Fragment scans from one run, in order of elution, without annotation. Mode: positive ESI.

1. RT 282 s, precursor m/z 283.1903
[109.101, 100%]  [125.096, 82%]  [107.086, 76%]  [121.101, 42%]  [135.080, 39%]  [153.091, 36%]  [165.090, 36%]  [247.169, 31%]  [265.179, 27%]  [135.117, 25%]  [111.081, 24%]  [119.086, 20%]  [189.112, 20%]  [141.091, 19%]  [123.080, 19%]  [123.117, 19%]  [137.096, 19%]  [167.107, 19%]  [139.075, 18%]  [155.106, 17%]  [105.070, 17%]  [219.174, 17%]  [171.102, 16%]  [265.142, 16%]  [113.096, 12%]  [223.169, 11%]  [117.070, 11%]  [133.101, 11%]

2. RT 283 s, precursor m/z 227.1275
[227.127, 100%]  [109.101, 64%]  [125.096, 57%]  [107.086, 43%]  [121.101, 43%]  [135.117, 42%]  [149.132, 28%]  [189.112, 27%]  [191.179, 25%]  [151.112, 23%]  [123.081, 22%]  [163.112, 20%]  [209.154, 20%]  [141.091, 19%]  [127.112, 19%]  [135.080, 17%]  [123.117, 15%]  [111.081, 13%]  [139.112, 11%]  [191.143, 11%]  [145.101, 11%]  [171.101, 10%]  [209.189, 10%]  [153.090, 9%]  [173.132, 9%]  [153.127, 9%]  [167.143, 9%]  [133.101, 8%]

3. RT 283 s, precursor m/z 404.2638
[189.112, 100%]  [369.226, 95%]  [125.096, 55%]  [227.128, 28%]  [171.101, 27%]  [387.237, 20%]  [277.216, 19%]  [143.107, 12%]  [107.086, 11%]  [153.091, 9%]  [245.138, 8%]  [109.102, 8%]  [363.123, 8%]  [295.226, 7%]  [121.101, 7%]  [173.117, 7%]  [295.189, 6%]  [137.095, 6%]  [369.263, 6%]  [163.075, 6%]  [123.081, 6%]  [135.117, 5%]  [199.132, 5%]  [277.180, 5%]  [351.253, 5%]

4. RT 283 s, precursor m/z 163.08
[105.034, 100%]  [139.982, 95%]  [116.966, 25%]

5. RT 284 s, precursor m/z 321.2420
[165.127, 100%]  [261.221, 69%]  [321.242, 62%]  [303.231, 61%]  [237.148, 25%]  [107.086, 19%]  [109.065, 19%]  [205.158, 17%]  [119.086, 15%]  [105.070, 14%]  [133.101, 14%]  [135.117, 12%]  [145.101, 12%]  [177.127, 11%]  [125.096, 11%]  [109.102, 10%]  [159.117, 10%]  [243.211, 10%]  [121.101, 10%]  [161.132, 10%]  [187.148, 10%]  [285.221, 10%]  [131.086, 9%]  [191.143, 9%]  [179.143, 8%]  [163.148, 8%]  [175.148, 8%]  [147.117, 8%]

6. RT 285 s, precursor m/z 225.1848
[109.101, 100%]  [123.117, 50%]  [133.101, 32%]  [189.164, 30%]  [107.086, 29%]  [119.086, 27%]  [147.117, 27%]  [179.179, 23%]  [207.138, 21%]  [121.101, 17%]  [105.070, 16%]  [207.174, 16%]  [111.081, 16%]  [207.101, 16%]  [137.096, 14%]  [127.112, 13%]  [123.080, 12%]  [125.096, 12%]  [225.185, 12%]  [105.034, 12%]  [137.132, 10%]  [109.065, 10%]  [151.111, 10%]  [135.117, 5%]  [149.096, 5%]  [165.127, 5%]  [161.132, 5%]  [149.132, 4%]

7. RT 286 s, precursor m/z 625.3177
[625.318, 100%]  [437.214, 76%]  [211.094, 42%]  [227.127, 18%]  [189.112, 5%]  [125.096, 5%]  [249.109, 3%]

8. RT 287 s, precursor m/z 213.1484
[149.132, 100%]  [107.086, 93%]  [111.117, 85%]  [111.080, 80%]  [141.054, 77%]  [175.096, 64%]  [121.101, 58%]  [157.086, 57%]  [135.117, 48%]  [159.117, 46%]  [139.039, 43%]  [131.085, 40%]  [121.065, 21%]  [133.101, 14%]  [177.164, 14%]  [109.102, 14%]  [125.096, 13%]  [137.133, 12%]  [153.090, 12%]  [195.137, 12%]  [143.876, 11%]  [111.959, 10%]  [129.090, 9%]  [107.050, 9%]  [152.014, 8%]

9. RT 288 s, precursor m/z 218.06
[105.034, 100%]  [197.012, 53%]  [215.022, 17%]  [179.001, 13%]

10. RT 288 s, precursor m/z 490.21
[149.060, 100%]  [105.034, 89%]  [475.106, 79%]  [334.096, 69%]  [371.080, 28%]  [267.054, 14%]  [197.012, 8%]  [476.109, 7%]  [273.077, 6%]  [345.065, 5%]

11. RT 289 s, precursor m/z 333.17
[149.060, 100%]  [150.063, 96%]  [105.034, 13%]  [106.037, 8%]

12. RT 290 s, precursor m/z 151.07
[107.040, 100%]  [105.034, 79%]  [106.037, 59%]

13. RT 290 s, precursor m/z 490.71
[149.060, 100%]  [475.106, 81%]  [105.034, 80%]  [334.096, 59%]  [371.080, 30%]  [267.054, 12%]  [197.012, 10%]  [273.077, 5%]  [476.110, 5%]  [345.064, 5%]  [327.053, 4%]

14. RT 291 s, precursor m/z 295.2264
[277.216, 100%]  [125.096, 67%]  [107.086, 65%]  [119.086, 57%]  [109.101, 53%]  [135.117, 51%]  [133.101, 49%]  [153.127, 45%]  [151.112, 44%]  [121.101, 43%]  [149.132, 39%]  [105.070, 38%]  [161.132, 37%]  [179.143, 36%]  [295.226, 34%]  [147.117, 33%]  [259.205, 32%]  [137.096, 31%]  [123.081, 31%]  [249.221, 28%]  [165.127, 26%]  [141.127, 24%]  [231.210, 24%]  [123.117, 24%]  [159.117, 20%]  [163.111, 20%]  [111.081, 19%]  [151.075, 18%]

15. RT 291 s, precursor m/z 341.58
[105.034, 100%]  [149.060, 79%]  [283.026, 24%]  [239.000, 15%]  [265.015, 14%]  [150.984, 7%]  [220.989, 6%]  [212.984, 6%]

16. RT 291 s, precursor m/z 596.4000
[211.977, 100%]  [229.987, 96%]  [252.007, 58%]  [282.019, 40%]  [105.034, 21%]  [149.060, 13%]  [193.967, 4%]  [389.116, 4%]

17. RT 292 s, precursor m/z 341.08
[105.034, 100%]  [149.060, 75%]  [281.030, 23%]  [237.004, 15%]  [263.020, 13%]  [218.994, 7%]  [210.989, 7%]  [148.989, 7%]  [163.075, 5%]

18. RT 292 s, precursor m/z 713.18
[399.074, 100%]  [371.080, 33%]  [267.053, 17%]  [197.012, 11%]  [149.060, 11%]  [417.085, 10%]  [285.065, 4%]  [389.090, 4%]

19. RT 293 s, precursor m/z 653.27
[338.107, 100%]  [337.104, 74%]  [339.110, 72%]

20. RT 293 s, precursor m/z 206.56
[105.034, 100%]  [197.012, 54%]  [179.001, 14%]

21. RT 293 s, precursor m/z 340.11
[340.113, 100%]  [105.034, 20%]  [149.059, 13%]  [267.054, 3%]  [259.168, 3%]  [197.012, 2%]  [148.000, 2%]  [283.025, 2%]

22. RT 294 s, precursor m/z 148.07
[105.034, 100%]

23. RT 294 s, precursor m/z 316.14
[149.060, 100%]  [150.063, 100%]  [105.034, 23%]  [106.037, 14%]

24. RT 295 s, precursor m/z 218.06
[105.034, 100%]  [197.012, 51%]  [215.022, 16%]  [179.001, 11%]

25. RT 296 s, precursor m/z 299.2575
[109.101, 100%]  [123.117, 87%]  [155.143, 83%]  [245.226, 67%]  [111.117, 65%]  [141.127, 64%]  [133.101, 63%]  [147.117, 58%]  [121.101, 53%]  [161.132, 52%]  [137.132, 46%]  [107.086, 39%]  [119.086, 38%]  [175.148, 37%]  [135.117, 33%]  [263.237, 30%]  [163.148, 29%]  [149.132, 29%]  [151.111, 26%]  [165.127, 23%]  [105.070, 22%]  [189.164, 22%]  [253.252, 19%]  [137.096, 19%]  [179.143, 18%]  [111.081, 17%]  [151.148, 16%]  [165.163, 15%]

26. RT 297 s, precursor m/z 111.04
[106.891, 100%]

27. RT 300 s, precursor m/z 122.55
[105.034, 100%]  [117.966, 46%]

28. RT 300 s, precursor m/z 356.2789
[296.258, 100%]  [172.133, 75%]  [154.122, 67%]  [356.279, 55%]  [169.122, 54%]  [109.102, 37%]  [279.232, 35%]  [128.143, 28%]  [196.133, 24%]  [261.219, 24%]  [127.112, 22%]  [278.247, 21%]  [135.117, 21%]  [292.235, 19%]  [123.117, 17%]  [338.269, 16%]  [183.138, 14%]  [107.086, 14%]  [151.112, 13%]  [153.127, 13%]  [137.096, 12%]  [121.101, 12%]  [251.238, 12%]  [235.083, 7%]  [236.086, 7%]  [140.107, 7%]  [320.260, 6%]  [173.132, 6%]

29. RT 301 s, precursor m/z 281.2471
[109.101, 100%]  [147.117, 65%]  [133.101, 59%]  [107.086, 50%]  [121.101, 49%]  [123.117, 48%]  [161.132, 47%]  [119.086, 47%]  [245.226, 45%]  [111.117, 41%]  [105.070, 38%]  [135.117, 37%]  [151.112, 36%]  [219.174, 35%]  [175.148, 28%]  [137.096, 28%]  [123.080, 26%]  [137.132, 26%]  [149.133, 25%]  [189.163, 23%]  [165.127, 23%]  [263.200, 21%]  [263.236, 19%]  [163.148, 18%]  [111.081, 17%]  [125.096, 15%]  [179.142, 14%]  [155.143, 13%]

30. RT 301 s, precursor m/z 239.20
[109.101, 100%]  [203.179, 86%]  [123.117, 54%]  [133.101, 42%]  [221.190, 38%]  [121.101, 37%]  [147.117, 36%]  [193.195, 27%]  [137.132, 24%]  [137.096, 24%]  [111.117, 24%]  [107.086, 23%]  [119.086, 22%]  [211.205, 19%]  [161.132, 15%]  [135.117, 14%]  [105.070, 14%]  [105.034, 14%]  [151.112, 14%]  [179.179, 13%]  [141.091, 8%]  [123.080, 8%]  [149.132, 8%]  [163.147, 7%]  [165.127, 7%]  [177.164, 7%]  [175.148, 6%]  [139.111, 6%]

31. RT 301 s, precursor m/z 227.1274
[227.127, 100%]  [125.096, 48%]  [189.112, 31%]  [107.086, 12%]  [109.101, 11%]  [171.101, 9%]  [135.080, 6%]  [153.091, 4%]  [151.112, 3%]  [121.101, 3%]  [209.153, 3%]  [143.106, 2%]  [149.132, 2%]  [123.081, 2%]  [135.117, 2%]  [111.080, 2%]

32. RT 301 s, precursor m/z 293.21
[293.210, 100%]  [149.060, 84%]  [165.127, 38%]  [151.112, 37%]  [275.200, 35%]  [163.112, 26%]  [105.034, 26%]  [149.096, 24%]  [247.205, 21%]  [125.096, 17%]  [107.086, 15%]  [121.101, 14%]  [109.101, 14%]  [133.101, 13%]  [119.086, 13%]  [223.132, 12%]  [177.127, 12%]  [123.081, 12%]  [145.101, 12%]  [181.122, 12%]  [137.096, 11%]  [131.085, 11%]  [179.143, 10%]  [105.070, 10%]  [147.117, 10%]  [257.190, 9%]  [109.065, 9%]  [159.116, 9%]

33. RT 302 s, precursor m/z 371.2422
[125.096, 100%]  [127.112, 43%]  [189.112, 40%]  [171.101, 21%]  [109.101, 21%]  [107.086, 18%]  [371.239, 12%]  [227.128, 11%]  [135.080, 9%]  [153.091, 8%]  [143.106, 5%]

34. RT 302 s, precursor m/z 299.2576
[109.101, 100%]  [141.127, 93%]  [155.143, 84%]  [123.117, 79%]  [245.226, 58%]  [111.117, 52%]  [133.101, 50%]  [107.086, 42%]  [137.132, 39%]  [121.101, 39%]  [147.117, 37%]  [119.086, 37%]  [161.132, 29%]  [175.148, 27%]  [253.253, 25%]  [163.148, 25%]  [263.237, 24%]  [151.112, 22%]  [149.132, 21%]  [137.096, 21%]  [135.117, 21%]  [299.258, 20%]  [189.163, 17%]  [235.242, 16%]  [105.070, 16%]  [165.127, 16%]  [151.148, 15%]  [111.081, 13%]

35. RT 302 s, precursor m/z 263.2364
[245.226, 100%]  [263.237, 95%]  [109.101, 52%]  [133.101, 38%]  [121.101, 33%]  [147.117, 31%]  [123.117, 31%]  [161.132, 28%]  [135.117, 27%]  [149.132, 26%]  [119.086, 25%]  [107.086, 23%]  [163.148, 21%]  [175.148, 21%]  [105.070, 18%]  [165.164, 15%]  [137.132, 14%]  [189.163, 13%]  [179.180, 11%]  [137.096, 9%]  [165.091, 8%]  [203.180, 8%]  [219.210, 8%]  [151.112, 7%]  [151.148, 7%]  [141.127, 6%]  [177.164, 6%]  [217.195, 6%]

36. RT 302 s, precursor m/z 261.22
[261.221, 100%]  [243.210, 60%]  [121.101, 54%]  [107.086, 53%]  [135.117, 49%]  [149.132, 37%]  [163.148, 30%]  [173.132, 22%]  [131.085, 21%]  [145.101, 21%]  [161.132, 18%]  [133.101, 18%]  [159.117, 16%]  [147.117, 15%]  [119.086, 15%]  [105.070, 15%]  [109.101, 14%]  [149.023, 13%]  [187.148, 13%]  [177.164, 12%]  [117.070, 10%]  [233.226, 6%]  [175.148, 6%]  [203.106, 6%]  [123.117, 5%]  [149.096, 5%]  [201.163, 5%]  [111.081, 4%]

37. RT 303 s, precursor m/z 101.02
[101.024, 100%]  [101.060, 24%]  [101.079, 19%]  [101.072, 7%]  [101.116, 1%]

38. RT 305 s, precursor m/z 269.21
[109.101, 100%]  [251.201, 86%]  [209.190, 74%]  [121.101, 73%]  [149.132, 70%]  [133.101, 70%]  [141.091, 68%]  [135.117, 66%]  [269.212, 66%]  [107.086, 64%]  [169.159, 49%]  [127.112, 44%]  [159.117, 44%]  [137.096, 42%]  [119.086, 35%]  [123.117, 35%]  [215.180, 34%]  [151.112, 33%]  [233.190, 32%]  [131.085, 31%]  [125.096, 27%]  [147.116, 27%]  [167.142, 25%]  [165.127, 24%]  [153.127, 21%]  [149.096, 19%]  [205.195, 19%]  [163.111, 18%]

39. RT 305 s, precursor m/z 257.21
[109.101, 100%]  [203.179, 98%]  [123.117, 72%]  [107.086, 71%]  [133.101, 60%]  [121.101, 58%]  [137.132, 55%]  [147.117, 52%]  [211.205, 46%]  [111.117, 44%]  [119.086, 42%]  [257.211, 37%]  [193.195, 36%]  [161.132, 27%]  [137.096, 27%]  [139.112, 26%]  [221.190, 26%]  [127.112, 24%]  [151.111, 23%]  [113.096, 21%]  [165.127, 18%]  [105.070, 17%]  [239.200, 17%]  [135.116, 15%]  [131.085, 15%]  [145.101, 14%]  [179.179, 14%]  [125.096, 12%]

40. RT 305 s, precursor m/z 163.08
[139.982, 100%]  [119.049, 90%]  [105.034, 61%]  [116.966, 25%]

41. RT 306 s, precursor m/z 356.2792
[142.159, 100%]  [296.258, 68%]  [356.279, 24%]  [184.169, 22%]  [261.221, 19%]  [278.248, 15%]  [338.268, 14%]  [135.117, 10%]  [121.101, 10%]  [109.102, 9%]  [233.226, 8%]  [107.086, 7%]  [167.143, 6%]  [279.232, 6%]  [314.268, 6%]  [320.258, 6%]  [128.143, 5%]  [149.132, 4%]

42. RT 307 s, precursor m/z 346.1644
[163.075, 100%]  [149.060, 73%]  [119.049, 23%]  [105.034, 7%]

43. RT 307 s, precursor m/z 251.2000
[141.091, 100%]  [109.101, 66%]  [151.112, 63%]  [137.096, 60%]  [251.200, 44%]  [121.101, 41%]  [135.117, 41%]  [195.115, 30%]  [123.117, 26%]  [119.086, 25%]  [107.086, 23%]  [233.189, 19%]  [191.180, 18%]  [149.133, 16%]  [127.112, 14%]  [133.101, 14%]  [145.101, 13%]  [111.081, 11%]  [165.127, 11%]  [159.117, 11%]  [149.096, 11%]  [215.179, 10%]  [135.081, 9%]  [147.117, 9%]  [131.086, 9%]  [109.065, 9%]  [233.154, 7%]  [195.139, 5%]

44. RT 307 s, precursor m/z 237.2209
[219.210, 100%]  [237.221, 89%]  [135.117, 75%]  [121.101, 69%]  [149.132, 59%]  [109.101, 48%]  [123.117, 38%]  [107.086, 37%]  [163.148, 31%]  [137.133, 25%]  [109.065, 24%]  [177.164, 18%]  [111.117, 17%]  [111.081, 15%]  [139.112, 9%]  [125.096, 9%]  [151.148, 7%]  [153.127, 6%]  [219.138, 5%]  [167.143, 5%]  [127.112, 5%]  [113.096, 5%]  [111.044, 5%]

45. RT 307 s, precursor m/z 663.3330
[663.334, 100%]  [249.109, 54%]  [475.229, 46%]  [437.214, 25%]  [227.127, 11%]  [211.093, 10%]  [189.112, 4%]  [351.120, 4%]  [125.096, 3%]

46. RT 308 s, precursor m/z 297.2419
[121.101, 100%]  [109.101, 74%]  [135.117, 67%]  [279.231, 60%]  [261.221, 58%]  [107.086, 50%]  [123.117, 45%]  [149.132, 36%]  [243.211, 34%]  [141.127, 32%]  [233.226, 30%]  [137.132, 27%]  [155.143, 26%]  [149.096, 21%]  [125.096, 20%]  [173.132, 20%]  [161.132, 19%]  [131.086, 19%]  [147.116, 19%]  [127.112, 18%]  [139.111, 18%]  [159.117, 16%]  [163.111, 16%]  [183.138, 16%]  [119.086, 15%]  [133.101, 15%]  [167.143, 14%]  [163.147, 14%]

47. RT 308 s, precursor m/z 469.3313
[233.153, 100%]  [219.138, 81%]  [191.179, 78%]  [187.148, 48%]  [121.101, 43%]  [203.179, 41%]  [173.132, 37%]  [109.101, 33%]  [163.148, 32%]  [135.116, 26%]  [423.327, 23%]  [107.086, 22%]  [161.132, 21%]  [149.132, 21%]  [231.138, 19%]  [205.195, 18%]  [261.185, 18%]  [217.195, 17%]  [133.101, 17%]  [147.117, 17%]  [105.070, 16%]  [189.164, 16%]  [123.117, 15%]  [119.086, 14%]  [175.148, 14%]  [159.117, 12%]  [259.169, 10%]  [215.179, 10%]

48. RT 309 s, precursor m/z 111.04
[111.081, 100%]  [111.044, 60%]  [111.092, 22%]

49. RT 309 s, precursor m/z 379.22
[175.015, 100%]  [193.026, 33%]  [249.088, 23%]

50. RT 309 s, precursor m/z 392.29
[149.023, 100%]  [150.027, 50%]  [105.034, 21%]  [163.075, 17%]  [195.065, 8%]  [351.120, 7%]  [167.034, 6%]

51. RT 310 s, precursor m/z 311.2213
[293.211, 100%]  [275.200, 14%]  [247.205, 13%]  [125.096, 8%]  [111.044, 8%]  [151.112, 7%]  [229.195, 6%]  [109.101, 6%]  [121.101, 6%]  [133.101, 5%]  [107.086, 5%]  [153.127, 5%]  [155.106, 5%]  [119.086, 5%]  [135.117, 4%]  [149.132, 4%]  [177.127, 4%]

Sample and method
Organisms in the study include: Homo sapiens, Felis catus
Acquired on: qExactive
Study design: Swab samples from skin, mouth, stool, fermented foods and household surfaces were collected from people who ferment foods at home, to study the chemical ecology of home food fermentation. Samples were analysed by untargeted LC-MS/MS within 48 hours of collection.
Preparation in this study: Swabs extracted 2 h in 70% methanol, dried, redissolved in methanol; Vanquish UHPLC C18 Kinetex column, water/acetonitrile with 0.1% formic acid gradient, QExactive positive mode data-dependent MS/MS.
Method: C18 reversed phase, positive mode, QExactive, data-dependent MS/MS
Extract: 70% methanol swab extract
Study: Fermentation Festival Samples GNPS
